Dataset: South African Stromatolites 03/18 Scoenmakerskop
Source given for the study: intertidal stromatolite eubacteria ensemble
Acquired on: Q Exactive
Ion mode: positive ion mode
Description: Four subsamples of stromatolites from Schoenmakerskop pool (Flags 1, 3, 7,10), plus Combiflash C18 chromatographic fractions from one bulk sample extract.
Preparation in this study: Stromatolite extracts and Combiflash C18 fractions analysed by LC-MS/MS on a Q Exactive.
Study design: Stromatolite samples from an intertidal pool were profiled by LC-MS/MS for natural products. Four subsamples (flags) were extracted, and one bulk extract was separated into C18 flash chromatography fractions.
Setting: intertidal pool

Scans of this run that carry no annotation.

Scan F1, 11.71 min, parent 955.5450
50-100%: 559.2193, 541.2094 | 15-50%: 558.2126, 485.1810 | 4-15%: 497.1841, 486.1909, 469.1892, 91.9047 | 0-4%: 928.5551, 775.6448, 729.8801, 655.7687, 527.2200, 523.1982, 499.1928, 473.8756, 470.0636, 308.0356, 301.2110, 199.9893, 84.9731, 78.0232

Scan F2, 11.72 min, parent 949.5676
50-100%: 639.2454 | 15-50%: 917.5492, 611.2473 | 4-15%: 671.2858, 650.3254, 638.2412, 624.2200, 623.2187, 621.2326, 609.1982, 597.2709, 535.2713, 237.1384, 91.9077, 91.9026, 83.0861 | 0-4%: 626.5063, 300.7804, 240.1277, 230.9385

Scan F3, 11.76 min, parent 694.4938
50-100%: 607.3917, 495.2665, 439.2038 | 15-50%: 663.4540, 551.3290, 383.1414 | 4-15%: 327.0781 | 0-4%: 91.9062

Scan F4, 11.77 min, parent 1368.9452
50-100%: 663.4544, 607.3915, 551.3290, 495.2663 | 15-50%: 439.2037, 383.1410 | 4-15%: 327.0784

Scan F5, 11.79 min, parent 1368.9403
50-100%: 663.4546, 607.3917, 551.3290, 495.2664, 439.2039 | 15-50%: 383.1414 | 4-15%: 327.0791

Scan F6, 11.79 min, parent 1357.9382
50-100%: 664.4568, 663.4549, 496.2697, 495.2667 | 15-50%: 608.3975, 607.3912, 552.3333, 551.3313, 440.2096, 439.2033, 383.1417 | 4-15%: 1339.6952, 495.3401, 384.1428, 327.0779 | 0-4%: 618.9835, 532.7200, 335.1813, 329.1525, 125.0378

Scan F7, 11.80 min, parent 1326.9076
50-100%: 496.2697, 495.2667, 439.2041 | 15-50%: 664.4589, 663.4537, 608.3948, 607.3914, 552.3318, 551.3295, 440.2072, 383.1406 | 4-15%: 384.1437, 327.0783 | 0-4%: 1254.7865, 1011.8778, 918.6252, 498.9557

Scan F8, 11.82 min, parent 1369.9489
50-100%: 664.4584, 663.4544, 551.3298, 496.2702, 495.2669 | 15-50%: 608.3957, 607.3919, 552.3322, 440.2061, 439.2033, 383.1415 | 4-15%: 384.1445 | 0-4%: 621.6462, 327.0782, 250.2290

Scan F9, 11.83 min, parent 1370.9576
50-100%: 663.4558, 607.3911, 551.3289, 495.2665 | 15-50%: 496.2722, 439.2046, 383.1421 | 4-15%: 1304.1459, 1298.6088, 1282.1282, 708.5073, 665.4643, 664.4615, 646.5300, 609.3986, 608.3962, 552.3305, 499.5842, 497.2726, 450.5023, 440.2101, 272.8757, 269.3159, 198.1216

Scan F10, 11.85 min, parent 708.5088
50-100%: 607.3919, 551.3288, 495.2662, 439.2043 | 15-50%: 663.4548, 496.2698, 383.1415 | 4-15%: 665.4593, 609.3998, 608.3951, 553.3357, 552.3316, 497.2736, 441.2125, 440.2086, 384.1442, 327.0770, 91.9035 | 0-4%: 453.8057, 385.1492, 164.9026, 98.9935, 98.0896

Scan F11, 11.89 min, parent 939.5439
50-100%: 602.2326, 601.2298 | 15-50%: 629.2269, 556.1921, 526.2170, 525.2146 | 4-15%: 880.5327, 628.2198, 587.2115, 574.2436, 555.1877, 543.2252, 528.1949, 514.1772, 513.1750, 470.1925, 469.1882 | 0-4%: 939.5395, 794.2145, 776.3236, 661.2510, 660.2413, 635.6293, 570.2251, 527.1901, 465.8368, 247.8716, 91.9062

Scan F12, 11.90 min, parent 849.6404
50-100%: 253.1412, 207.0993, 177.0886 | 15-50%: 283.1514 | 4-15%: 785.5975, 771.5746, 721.5416, 677.5142, 485.4358, 301.1623, 193.1196, 179.1043, 165.0913, 163.0732, 151.0757, 95.0859 | 0-4%: 849.6287, 796.6529, 753.5579, 576.5049, 542.4262, 513.4319, 329.1926, 239.1253, 223.1308, 209.1144, 191.1062, 83.0859

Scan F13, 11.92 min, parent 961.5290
50-100%: 651.2081, 623.2124, 579.2239 | 15-50%: 682.2250, 547.1959, 525.2158 | 4-15%: 595.2170, 578.1748, 534.1879, 519.1658 | 0-4%: 901.4478, 607.2214, 591.1953, 91.9037

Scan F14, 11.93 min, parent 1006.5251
50-100%: 601.2307 | 15-50%: 555.1870, 525.2153 | 4-15%: 879.5325, 628.2166, 527.1912, 513.1810 | 0-4%: 753.2547, 684.1776, 660.2423, 586.2109, 469.1860, 392.8541, 149.0578, 91.9055

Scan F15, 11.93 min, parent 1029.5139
50-100%: 682.2243, 651.2065, 623.2123, 579.2237 | 15-50%: 547.1970, 525.2132 | 4-15%: 961.5316, 768.1783, 740.7534, 705.2172, 623.1172, 595.2171, 530.1123, 454.9272, 441.8331, 409.8242, 385.2108, 112.0556, 105.1459

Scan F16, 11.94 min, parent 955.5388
50-100%: 559.2201, 541.2087 | 15-50%: 645.2050, 558.2105 | 4-15%: 813.8198, 644.2159, 497.1891, 485.1859, 441.1930, 389.2488, 270.1700, 246.7826, 171.1857

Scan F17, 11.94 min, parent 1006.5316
50-100%: 601.2302 | 15-50%: 555.1893, 525.2142 | 4-15%: 879.5234, 660.2446, 628.2175, 513.1758 | 0-4%: 938.5443, 633.0096, 586.2068, 527.1921, 468.7637, 346.9795, 211.0447, 190.0433, 184.8876, 129.0642

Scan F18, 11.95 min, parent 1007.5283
50-100%: 602.2333 | 15-50%: 601.2298, 556.1903, 526.2161, 525.2139 | 4-15%: 898.5754, 880.5381, 864.6125, 715.2034, 661.2457, 629.2184, 628.2177, 604.6773, 555.1865, 514.1813, 513.1810, 494.4786, 295.0563, 267.2326, 252.0010, 154.9068, 145.1471, 117.9672, 108.1004

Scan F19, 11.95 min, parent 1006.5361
50-100%: 601.2296 | 15-50%: 555.1881, 525.2136 | 4-15%: 879.5258, 660.2441, 628.2183, 586.2061, 527.1903, 513.1816 | 0-4%: 427.8593, 207.7918, 204.0362

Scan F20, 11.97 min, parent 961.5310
50-100%: 651.2075, 623.2121, 579.2240 | 15-50%: 682.2252, 547.1957 | 4-15%: 534.1863, 525.2130, 519.1652 | 0-4%: 926.0098, 845.4324, 607.2189, 595.2167, 591.1835, 390.2220

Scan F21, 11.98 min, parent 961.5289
50-100%: 651.2076, 623.2125, 579.2236 | 15-50%: 682.2262, 547.1967, 525.2148 | 4-15%: 595.2173, 534.1910, 519.1633 | 0-4%: 818.0812, 607.2077, 578.1729

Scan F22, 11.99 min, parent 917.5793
50-100%: 887.5597, 641.2888, 640.2853, 608.2567, 581.2672, 580.2632, 566.2498, 505.2510, 504.2481 | 15-50%: 639.2831, 609.2605, 607.2544, 567.2515, 565.2466, 554.2792, 553.2763, 552.2743, 549.2391, 548.2394, 523.2601, 522.2593, 521.2568, 503.2448, 467.2346, 466.2317 | 4-15%: 579.2590, 481.2544, 465.2281

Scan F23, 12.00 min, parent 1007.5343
50-100%: 602.2332, 601.2296 | 15-50%: 715.2102, 556.1917, 526.2177, 525.2133 | 4-15%: 928.0998, 880.5228, 818.9179, 629.2213, 584.4109, 579.2208, 557.2687, 555.1918, 542.2125, 513.1821, 468.2229, 357.1993, 348.7803, 333.8528, 179.8143, 113.9096, 112.0639

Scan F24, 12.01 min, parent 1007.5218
50-100%: 602.2342, 601.2309 | 15-50%: 629.2216, 556.1906, 526.2187, 525.2116, 514.1774 | 4-15%: 898.4193, 880.5334, 555.1910, 513.1791

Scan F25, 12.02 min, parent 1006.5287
50-100%: 601.2303 | 15-50%: 555.1884, 525.2131 | 4-15%: 879.5242, 660.2427, 628.2179, 513.1774 | 0-4%: 911.4993, 612.5929, 527.1926, 373.0227, 307.8799, 120.1314

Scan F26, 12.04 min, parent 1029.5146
50-100%: 651.2064, 623.2122, 579.2230 | 15-50%: 682.2242, 547.1960 | 4-15%: 954.8333, 891.0341, 707.9980, 615.7987, 546.2786, 525.2145, 289.9162, 91.9290

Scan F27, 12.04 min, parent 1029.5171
50-100%: 682.2276, 651.2076, 623.2128, 579.2222 | 15-50%: 547.1946, 525.2138 | 4-15%: 734.3761, 724.7583, 705.2170, 534.1873, 315.8725, 117.9806, 103.9000

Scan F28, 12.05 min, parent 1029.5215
50-100%: 682.2258, 651.2083, 623.2112, 579.2227 | 15-50%: 547.1957 | 4-15%: 705.2240, 595.2129, 525.6676, 525.2139, 106.0793, 91.9063

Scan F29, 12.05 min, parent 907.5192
50-100%: 629.2257 | 15-50%: 601.2303, 525.2145 | 4-15%: 513.1791, 469.1881 | 0-4%: 615.3657, 586.2048, 486.6726, 314.1853, 300.2106, 276.0506, 247.7932, 217.9461, 202.2428

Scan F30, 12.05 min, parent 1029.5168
50-100%: 682.2274, 651.2051, 623.2119, 579.2238 | 15-50%: 547.1974 | 4-15%: 955.8485, 877.2668, 607.2109, 595.2193, 525.2157, 461.6529, 450.0126, 446.3670, 253.1424, 162.7937, 116.9636, 91.9033

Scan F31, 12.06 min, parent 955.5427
50-100%: 559.2195 | 15-50%: 558.2135, 541.2090 | 4-15%: 645.2048, 497.1836, 486.1912, 485.1801 | 0-4%: 499.2022, 469.1817, 398.2084, 271.0976, 189.9788, 112.9189

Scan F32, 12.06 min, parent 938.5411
50-100%: 601.2305 | 15-50%: 555.1883, 525.2141 | 4-15%: 879.5273, 628.2173, 586.2067, 527.1932, 513.1776 | 0-4%: 660.2446, 469.1880

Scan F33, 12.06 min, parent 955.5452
50-100%: 559.2203, 541.2092 | 15-50%: 558.2120 | 4-15%: 497.1843, 486.1892, 485.1805, 441.1941 | 0-4%: 645.2034, 499.1993, 381.0646, 309.9945, 95.0852

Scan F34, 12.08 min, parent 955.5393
50-100%: 559.2200 | 15-50%: 558.2117, 541.2095 | 4-15%: 645.2089, 497.1808, 486.1898, 485.1826, 441.1938 | 0-4%: 644.2023, 499.1968, 471.2043, 469.1872, 456.1422, 443.2082, 414.1723, 91.9068, 91.9021

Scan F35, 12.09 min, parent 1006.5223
50-100%: 601.2308 | 15-50%: 555.1854, 525.2144 | 4-15%: 879.5276, 660.2402, 628.2161, 513.1774 | 0-4%: 835.6853, 485.3835, 249.8763

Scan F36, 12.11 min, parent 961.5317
50-100%: 651.2069, 623.2120, 579.2233 | 15-50%: 682.2223, 547.1960, 525.2129 | 4-15%: 866.3282, 595.2204, 523.5862, 361.3696, 284.7645, 241.8522, 129.8402, 79.8808

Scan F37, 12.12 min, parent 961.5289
50-100%: 651.2083, 623.2124, 579.2238 | 15-50%: 682.2267, 547.1944 | 4-15%: 547.2706, 540.4402, 525.2123, 331.7738, 154.1852, 137.8265, 81.1171

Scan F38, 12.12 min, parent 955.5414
50-100%: 559.2195 | 15-50%: 558.2117, 541.2095 | 4-15%: 645.2137, 499.2010, 497.1870, 486.1917, 485.1834, 469.1893 | 0-4%: 665.6064, 641.7563, 621.1691, 531.2278, 525.0917, 470.7101, 441.1938, 414.1736, 158.9791, 149.1829, 149.0009, 110.0850, 81.0700, 79.9688

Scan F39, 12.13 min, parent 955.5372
50-100%: 559.2196 | 15-50%: 558.2121, 541.2087 | 4-15%: 497.1844, 486.1881, 485.1833 | 0-4%: 929.3623, 645.2007, 541.1262, 495.3649, 471.2008, 469.1904, 458.2019, 457.1871, 441.1952, 434.7691, 382.9128, 274.1023, 162.0886, 91.9058, 81.9786

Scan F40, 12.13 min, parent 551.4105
50-100%: 551.4109 | 4-15%: 109.1013 | 0-4%: 299.3513, 255.9701, 206.1612, 101.0546, 95.0860, 91.9041, 81.0700

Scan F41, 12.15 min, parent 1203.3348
50-100%: 359.0286, 299.0625, 239.0955, 91.0575 | 15-50%: 429.0890, 356.0715, 355.0707, 300.0629, 285.0107, 240.0961, 225.0438, 167.0557, 149.0456 | 4-15%: 1069.3496, 642.3405, 430.0934, 418.9960, 415.0388, 360.0304, 344.9789, 342.9973, 286.0123, 281.0516, 268.9785, 227.0227, 226.0441, 221.0855, 114.0735

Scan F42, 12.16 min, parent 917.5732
50-100%: 885.5506, 639.2844, 607.2567, 579.2609, 565.2449, 503.2451 | 15-50%: 552.2744, 547.2345, 521.2553, 465.2313 | 4-15%: 844.0096, 629.2175, 606.2481, 580.2656, 520.2477, 491.2051, 480.2580, 479.2475, 477.2639, 446.2480, 283.9617, 147.0802

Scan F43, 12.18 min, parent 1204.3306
50-100%: 299.0619, 239.0957, 225.0433, 167.0557, 91.0576 | 15-50%: 429.0885, 361.0262, 360.0318, 359.0287, 356.0714, 355.0714, 301.0608, 300.0627, 285.0105, 221.0845, 149.0454 | 4-15%: 430.0916, 417.0383, 373.0820, 357.0672, 345.9782, 344.9766, 295.1049, 281.0525, 241.0922, 240.0951, 168.0574, 166.1662

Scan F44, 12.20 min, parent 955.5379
50-100%: 559.2196 | 15-50%: 558.2122, 541.2084 | 4-15%: 609.1998, 497.1828, 486.1912, 485.1830 | 0-4%: 883.6641, 881.5181, 645.2053, 504.8143, 504.5369, 499.2006, 487.1992, 414.1687, 139.0762, 91.9051

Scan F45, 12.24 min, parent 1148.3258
50-100%: 359.0295, 355.0704, 299.0620, 285.0103, 91.0575 | 15-50%: 429.0897, 371.1040, 361.0289, 360.0308, 357.0694, 356.0710, 301.0606, 300.0630, 286.0100, 239.0956, 225.0434, 223.0636, 167.0552 | 4-15%: 1096.1836, 431.0899, 430.0896, 373.0925, 372.1026, 297.0841, 287.0070, 281.0518, 268.9787, 149.0450

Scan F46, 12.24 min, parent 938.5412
50-100%: 601.2304 | 15-50%: 555.1886, 525.2140 | 4-15%: 879.5251, 628.2181, 586.2065, 527.1937, 513.1768, 469.1880 | 0-4%: 660.2465

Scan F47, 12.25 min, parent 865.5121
50-100%: 587.2145, 543.2249, 525.2142 | 4-15%: 586.2058, 514.1821, 470.1924 | 0-4%: 513.1783, 510.1913, 499.2362, 469.1882, 442.2005

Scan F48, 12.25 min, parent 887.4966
50-100%: 609.1959 | 4-15%: 609.2701, 591.2582, 559.2366, 535.1606, 531.2385 | 0-4%: 710.1730, 627.2008, 610.9082, 521.2125, 515.2460, 485.2316, 410.3044, 91.9050

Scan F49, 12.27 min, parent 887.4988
50-100%: 609.1954 | 15-50%: 591.2607 | 4-15%: 887.4913, 609.2716, 535.1602, 531.2419, 521.2202, 503.2448 | 0-4%: 627.2083, 608.2662, 591.1747, 559.2354, 549.2518, 515.2450, 91.9035

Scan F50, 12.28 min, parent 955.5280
50-100%: 609.1971, 559.2200 | 15-50%: 887.4962, 558.2115, 541.2103 | 4-15%: 627.2109, 618.2542, 617.2485, 497.1834, 486.1916, 485.1822, 91.9036 | 0-4%: 645.2069, 644.2166, 535.1614, 499.1991, 441.1957

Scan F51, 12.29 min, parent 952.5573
50-100%: 615.2462 | 15-50%: 525.2123 | 4-15%: 893.5417, 642.2302, 628.2205, 586.2084, 569.2050, 555.1876, 543.2257, 539.2302, 527.1935, 513.1785 | 0-4%: 828.7134, 702.3539, 501.1024, 469.1841, 170.8620, 114.9117
